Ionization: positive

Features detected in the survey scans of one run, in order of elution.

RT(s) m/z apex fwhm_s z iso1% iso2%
1041 558.509 1.7e1 5 - - -
1041 712.689 1.1e1 6 - - -
1042 553.550 2.9e1 7 - - -
1042 659.612 2.7e1 4 - - -
1042 572.515 2.3e1 4 - - -
1042 738.715 1.7e1 5 - - -
1042 715.203 1.2e1 3 - - -
1042 692.683 4.0e1 8 - - -
1042 675.655 2.7e1 3 - - -
1042 480.447 1.9e1 3 - - -
1043 524.519 4.6e1 6 - - -
1043 603.565 4.1e1 5 - - -
1043 686.667 2.6e1 7 - - -
1043 511.502 1.9e1 4 - - -
1043 713.664 1.2e1 5 - - -
1043 250.178 1.1e1 6 - - -
1043 666.677 4.3e1 3 - - -
1043 581.586 3.7e1 7 - - -
1043 129.989 2.1e1 4 - - -
1043 136.024 1.2e1 6 - - -
1044 548.526 4.2e1 5 - - -
1044 265.970 3.2e1 6 - - -
1044 443.338 3.1e1 9 - - -
1044 556.579 3.1e1 6 - - -
1044 546.515 2.8e1 9 - - -
1044 657.616 1.7e1 5 - - -
1044 702.676 4.3e1 6 - - -
1044 551.534 3.3e1 5 - - -
1044 560.512 2.9e1 6 - - -
1044 637.664 2.6e1 6 - - -
1044 503.442 9.1e0 6 - - -
1045 716.725 2.7e1 3 - - -
1045 682.632 2.4e1 3 - - -
1045 583.618 1.8e1 5 - - -
1045 509.502 1.5e1 8 - - -
1045 602.557 4.4e1 5 - - -
1045 605.581 4.3e1 22 - - -
1045 663.645 3.3e1 6 - - -
1045 770.753 1.1e1 6 - - -
1045 493.461 1.0e1 5 - - -
